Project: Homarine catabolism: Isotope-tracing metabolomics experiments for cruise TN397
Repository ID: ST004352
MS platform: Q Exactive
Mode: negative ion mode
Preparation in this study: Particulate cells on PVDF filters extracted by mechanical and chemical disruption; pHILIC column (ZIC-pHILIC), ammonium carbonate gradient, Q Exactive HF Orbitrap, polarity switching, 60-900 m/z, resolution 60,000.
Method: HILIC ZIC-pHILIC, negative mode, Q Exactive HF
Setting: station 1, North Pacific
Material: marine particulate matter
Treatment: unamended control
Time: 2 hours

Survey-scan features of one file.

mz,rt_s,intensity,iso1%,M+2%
144.9691,651,3.8e5,-,-
125.9454,651,2.9e5,-,-
250.9766,651,2.1e5,-,-
108.9188,651,2.0e5,-,-
174.0766,651,1.5e5,-,-
157.0099,651,1.1e5,-,-
327.4862,651,8.5e4,-,-
544.4917,651,8.4e4,58,-
543.4933,651,7.3e4,-,-
695.3336,651,6.0e4,-,-
677.0000,651,5.4e4,-,-
594.4999,651,4.2e4,-,-
497.6602,651,4.0e4,-,-
252.9736,652,6.2e4,-,-
595.4983,652,5.4e4,-,-
836.0096,652,5.3e4,-,-
694.6682,652,5.2e4,-,-
513.9960,652,4.9e4,-,-
836.6748,652,3.8e4,131,-
436.4882,653,1.1e5,-,-
217.0483,654,6.9e4,-,-
118.0500,654,4.8e4,-,-
94.9240,655,3.3e5,-,-
109.0397,655,3.2e5,-,-
184.0069,655,2.2e5,-,-
112.9982,655,1.5e5,-,-
80.0243,655,1.0e5,-,-
99.0188,655,9.4e4,-,-
94.0036,655,6.5e4,-,-
174.0248,655,4.7e4,-,-
160.0277,655,4.3e4,-,-
145.0166,655,4.2e4,-,-
100.9700,655,6.5e4,-,-
116.0011,655,4.3e4,-,-
199.0045,656,1.3e5,-,-
122.0350,657,1.7e5,-,-
126.9026,657,1.2e5,-,-
114.9194,658,1.2e5,-,-
172.0277,658,8.6e4,-,-
91.0291,659,4.0e5,-,-
94.9240,659,4.0e5,-,-
146.8659,659,2.1e5,-,-
144.8689,659,1.8e5,-,-
148.8630,659,6.2e4,-,-
134.8827,660,2.9e5,-,-
90.9702,660,1.2e5,-,-
94.9560,660,1.2e5,-,-
159.9048,660,1.1e5,-,-
330.9195,660,6.4e4,-,-
312.9088,660,6.1e4,-,-
135.8939,660,5.2e4,-,-
288.9090,660,4.0e4,-,-
92.9589,661,3.4e5,-,-
136.8908,661,2.1e5,-,-
257.9393,661,1.8e5,-,-
182.9296,661,1.6e5,-,-
108.9364,661,8.5e4,-,-
132.8669,661,5.8e4,-,-
166.0616,661,5.0e4,-,-
108.0386,661,4.7e4,-,-
174.0667,661,4.3e4,-,-
97.0186,661,4.2e4,-,-
137.0460,661,4.2e4,-,-
150.0301,661,4.2e4,-,-
146.0545,661,4.0e4,-,-
169.0514,661,3.9e4,-,-
168.9160,661,3.8e4,-,-
210.9315,662,2.8e5,-,-
99.0188,662,1.4e5,-,-
209.9339,662,6.8e4,-,-
167.8361,662,6.1e4,-,-
96.9182,662,5.9e4,-,-
132.8993,662,3.8e4,-,-
101.0233,663,1.5e5,-,-
150.9497,663,6.3e4,-,-
169.8334,663,5.8e4,-,-
214.0808,664,8.8e4,-,-
74.9608,665,6.1e4,-,-
61.0011,666,3.3e5,-,-
133.0510,666,2.5e5,-,-
122.0350,666,2.4e5,-,-
286.9124,666,5.3e4,-,-
259.9363,666,5.0e4,-,-
130.0274,667,4.2e4,-,-
61.0268,667,5.8e4,-,-
166.0537,668,4.3e5,-,-
115.0292,668,5.2e4,-,-
117.0448,668,4.3e4,-,-
113.0598,668,4.1e4,-,-
129.0184,670,2.7e5,-,-
135.0442,671,5.2e4,-,-
183.0672,671,5.0e4,-,-
61.0175,672,3.5e5,-,-
76.9869,673,3.3e5,-,-
90.0087,673,2.6e5,-,-
158.0717,673,7.6e4,-,-
154.0614,673,6.8e4,-,-
225.0893,673,6.0e4,-,-
179.0569,673,5.1e4,-,-
91.0390,673,5.0e4,-,-
80.0243,673,4.8e4,-,-
158.0353,673,4.4e4,-,-
151.0393,673,4.2e4,-,-
180.9577,673,4.0e4,-,-
95.9750,674,2.2e5,-,-
172.9762,674,6.0e4,-,-
168.0495,674,4.1e4,-,-
101.0233,675,2.0e5,-,-
85.0284,675,1.7e5,-,-
165.0401,675,6.4e4,-,-
190.9744,675,5.8e4,-,-
200.0939,675,4.3e4,-,-
191.0569,675,4.3e4,-,-
188.0937,675,4.2e4,-,-
159.0304,675,3.9e4,-,-
76.9902,676,1.7e5,-,-
214.0812,676,9.8e4,-,-
116.0343,676,4.8e4,-,-
203.0934,676,4.1e4,-,-
200.0574,676,3.8e4,-,-
147.0303,676,3.8e4,-,-
100.0029,677,7.1e4,-,-
152.9704,677,5.9e4,-,-
142.0402,677,5.5e4,-,-
188.0574,677,4.6e4,-,-
187.0619,678,1.1e5,-,-
190.0730,678,1.0e5,-,-
119.0605,678,9.2e4,-,-
61.0273,678,9.0e4,-,-
79.0290,678,5.7e4,-,-
148.0622,678,5.5e4,-,-
115.0503,678,4.0e4,-,-
121.0590,678,3.9e4,-,-
61.9982,679,8.9e4,-,-
193.0137,679,4.4e4,-,-
85.0396,679,4.2e4,-,-
61.0015,681,2.2e5,-,-
61.0359,681,8.6e4,-,-
347.0326,681,4.1e4,-,-
289.0546,682,6.1e4,-,-
115.0139,682,5.3e4,-,-
126.0299,682,4.5e4,-,-
178.0365,682,4.3e4,-,-
80.0107,683,4.6e4,-,-
115.0390,684,1.6e5,-,-
88.0393,684,8.2e4,-,-
138.0300,684,8.1e4,-,-
183.0671,684,6.9e4,-,-
178.0617,684,6.3e4,-,-
151.0506,684,5.0e4,-,-
204.0888,684,4.1e4,-,-
155.0354,684,4.0e4,-,-
237.0618,684,3.8e4,-,-
535.1523,684,8.6e4,-,-
72.0080,685,7.6e4,-,-
195.0508,685,4.9e4,-,-
103.0390,685,4.5e4,-,-
168.0147,685,4.1e4,-,-
289.0420,686,1.2e5,-,-
128.0344,686,6.6e4,-,-
441.0381,686,6.0e4,-,-
331.1154,686,5.7e4,-,-
199.1702,686,4.0e4,-,-
127.0503,687,9.4e4,-,-
143.0706,687,4.7e4,-,-
95.0603,687,4.3e4,-,-
243.0994,688,5.7e4,-,-
185.0414,688,5.5e4,-,-
95.9791,689,4.2e5,-,-
107.0369,689,6.2e4,-,-
225.0893,689,5.5e4,-,-
151.0617,689,5.3e4,-,-
122.0349,691,2.3e5,-,-
61.0369,691,5.1e4,-,-
61.0043,692,5.8e4,-,-
172.9763,692,5.4e4,-,-
179.0569,692,3.9e4,-,-
190.9745,693,5.6e4,-,-
228.0699,693,4.4e4,-,-
219.0509,694,5.9e4,-,-
114.0551,695,4.3e4,-,-
214.0813,696,1.2e5,-,-
156.0560,696,5.1e4,-,-
171.0058,696,4.7e4,-,-
71.0127,696,2.9e5,-,-
144.0559,696,1.5e5,-,-
198.0782,696,1.3e5,-,-
202.0730,696,1.0e5,-,-
135.0555,696,9.5e4,-,-
184.0625,696,7.5e4,-,-
185.0827,696,6.4e4,-,-
174.0667,696,6.2e4,-,-
94.9307,696,6.2e4,-,-
195.9056,696,5.0e4,-,-
211.9120,696,4.5e4,-,-
193.0728,696,4.5e4,-,-
107.0434,698,4.0e5,-,-
163.0618,698,4.0e5,-,-
134.0351,698,4.0e5,-,-
122.0349,698,3.4e5,-,-
95.0240,698,3.3e5,-,-
107.0240,698,3.3e5,-,-
110.0349,698,3.3e5,-,-
86.0236,698,3.2e5,-,-
159.0669,698,3.0e5,-,-
111.0554,698,3.0e5,-,-
65.9974,698,2.8e5,-,-
147.0668,698,2.5e5,-,-
97.0397,698,2.5e5,-,-
138.0664,698,2.0e5,-,-
75.9935,698,1.8e5,-,-
73.0158,698,1.6e5,-,-
189.0777,698,1.4e5,-,-
161.0458,698,1.3e5,-,-
134.0715,698,1.2e5,-,-
108.0557,698,1.2e5,-,-
187.0620,698,1.2e5,-,-
173.0827,698,1.1e5,-,-
104.0243,698,9.4e4,-,-
135.0667,698,9.4e4,-,-
120.0193,698,8.9e4,-,-
98.0349,698,8.2e4,-,-
160.0621,698,7.8e4,-,-
165.0776,698,7.6e4,-,-
164.0823,698,7.0e4,-,-
115.0139,698,5.3e4,-,-
122.0714,698,4.8e4,-,-
204.0887,698,4.7e4,-,-
143.0351,698,4.6e4,-,-
108.0193,698,2.5e5,-,-
61.0359,698,1.0e5,-,-
150.0301,698,8.5e4,-,-
119.0354,698,6.0e4,-,-
158.0465,698,5.6e4,-,-
99.9691,698,4.8e4,-,-
99.0077,698,4.5e4,-,-
151.0393,698,4.4e4,-,-
93.0196,698,3.9e4,-,-
192.9507,699,6.0e4,-,-
170.9963,699,5.4e4,-,-
152.9704,700,9.5e4,-,-
117.0911,700,5.6e4,-,-
270.9287,700,4.8e4,-,-
99.0189,701,2.9e5,-,-
76.0028,701,1.4e5,-,-
140.0457,701,9.7e4,-,-
94.0400,701,7.6e4,-,-
310.9024,702,1.6e5,-,-
130.9564,702,8.9e4,-,-
104.0343,702,6.9e4,-,-
173.9569,703,3.5e5,18,-
232.9246,703,3.3e5,-,-
134.9597,703,2.9e5,-,-
286.9124,703,2.4e5,-,-
174.9543,703,2.0e5,-,-
292.8918,703,9.9e4,-,-
77.9685,703,9.7e4,-,-
155.9462,703,8.9e4,-,-
78.9657,703,8.0e4,-,-
136.9571,703,7.2e4,-,-
311.9020,703,5.0e4,-,-
124.0195,703,3.8e4,-,-
194.9055,704,2.2e5,-,-
288.9092,704,1.2e5,-,-
212.9376,704,1.0e5,-,-
150.9374,704,6.4e4,-,-
110.0237,704,6.1e4,-,-
78.9177,705,1.4e5,-,-
123.0190,705,8.8e4,-,-
129.0548,705,8.4e4,-,-
95.0604,705,6.4e4,-,-
148.0621,705,5.1e4,-,-
137.0347,706,1.3e5,-,-
209.9339,706,1.1e5,-,-
162.0778,706,9.1e4,-,-
233.9243,706,6.8e4,-,-
191.0568,706,6.7e4,-,-
95.0278,706,3.8e4,-,-
115.0503,706,3.8e4,-,-
146.0545,707,6.9e4,-,-
156.9431,707,6.7e4,-,-
176.0459,707,3.9e4,-,-
117.0448,707,3.8e4,-,-
67.0289,708,1.7e5,-,-
169.0977,708,5.3e4,-,-
195.9055,708,4.8e4,-,-
61.0011,709,4.3e5,-,-
127.0390,709,4.0e4,-,-
116.9275,710,3.1e5,-,-
142.0402,710,5.6e4,-,-
228.0888,710,5.2e4,-,-
167.0569,710,6.9e4,-,-
346.0563,710,5.5e4,-,-
117.9277,710,5.0e4,-,-
151.0392,710,4.4e4,-,-
188.0937,710,3.9e4,-,-
85.0396,711,3.9e4,-,-
122.0350,712,3.9e5,-,-
131.0354,712,3.8e5,-,-
177.0777,712,1.6e5,-,-
112.9982,712,1.3e5,-,-
152.0458,712,1.2e5,-,-
94.0036,712,1.0e5,-,-
137.0459,712,8.0e4,-,-
188.0568,712,7.1e4,-,-
191.0933,712,6.8e4,-,-
203.0934,712,6.2e4,-,-
93.0447,712,4.5e4,-,-
135.9701,713,6.0e4,-,-
121.0591,715,3.9e4,-,-
228.0700,716,5.0e4,-,-
115.0754,717,3.6e5,-,-
112.9845,717,4.9e4,-,-
96.0080,719,8.7e4,-,-
235.9536,719,8.6e4,-,-
257.9391,719,8.2e4,-,-
132.9934,720,4.9e4,-,-
190.9744,720,3.9e4,-,-
61.0175,721,3.4e5,-,-
179.0570,721,4.6e4,-,-
76.9869,722,3.4e5,-,-
98.0237,722,2.2e5,-,-
69.0083,722,2.0e5,-,-
114.0187,722,1.5e5,-,-
72.9919,722,9.1e4,-,-
116.0343,722,5.6e4,-,-
122.0350,722,2.8e5,-,-
157.0113,725,6.0e4,-,-
85.0396,725,4.5e4,-,-
94.9560,725,4.3e4,-,-
103.0390,725,4.2e4,-,-
131.0353,726,4.0e5,-,-
122.0350,726,3.5e5,-,-
124.0507,726,3.4e5,-,-
125.0347,726,1.8e5,-,-
111.0190,726,1.7e5,-,-
146.0716,726,1.5e5,-,-
119.0241,726,1.2e5,-,-
133.0592,726,9.1e4,-,-
237.1244,726,7.9e4,-,-
132.0194,726,5.1e4,-,-
193.0728,726,4.4e4,-,-
135.0191,726,4.2e4,-,-
97.0032,726,4.1e4,-,-
90.0087,727,3.1e5,-,-
79.0290,727,5.7e4,-,-
80.0242,727,4.3e4,-,-
102.0550,728,4.1e5,-,-
115.0292,728,5.5e4,-,-
228.0890,728,5.3e4,-,-
205.0729,728,3.9e4,-,-
128.0344,729,3.8e5,-,-
61.9982,729,1.1e5,-,-
168.0272,729,8.1e4,-,-
164.0459,729,7.5e4,-,-
191.0934,729,6.9e4,-,-
202.0033,729,6.0e4,-,-
267.0726,729,5.9e4,-,-
82.9598,729,5.2e4,-,-
119.0354,729,4.2e4,-,-
141.0297,729,4.0e4,-,-
341.1093,730,3.2e5,-,-
186.0254,730,1.6e5,-,-
377.0863,730,8.4e4,-,-
194.9966,730,6.3e4,-,-
148.0622,730,4.8e4,-,-
85.0032,730,4.1e4,-,-
77.9685,731,4.3e4,-,-
342.1130,733,6.2e4,-,-
76.9869,734,4.1e5,-,-
125.0711,734,3.8e4,-,-
61.0174,735,3.8e5,-,-
181.0138,735,1.2e5,-,-
317.0553,736,2.2e5,-,-
162.0666,736,1.8e5,-,-
200.0939,736,5.3e4,-,-
112.9846,736,4.8e4,-,-
230.1045,736,4.8e4,-,-
96.0193,736,4.6e4,-,-
172.0623,737,1.5e5,-,-
135.0303,737,9.4e4,-,-
61.0272,737,9.2e4,-,-
216.0891,737,9.1e4,-,-
161.0826,737,8.6e4,-,-
93.0196,737,8.1e4,-,-
164.0824,737,7.4e4,-,-
146.0545,737,6.6e4,-,-
158.0717,737,5.4e4,-,-
112.9983,738,1.7e5,-,-
150.9374,738,5.0e4,-,-
130.9565,738,4.2e4,-,-
158.0076,739,2.9e5,-,-
210.0593,739,1.3e5,-,-
100.9846,739,1.2e5,-,-
162.0778,739,8.0e4,-,-
112.0142,739,7.3e4,-,-
196.0625,739,5.6e4,-,-
143.0706,739,4.6e4,-,-
143.0350,739,4.6e4,-,-
211.9124,739,4.5e4,-,-
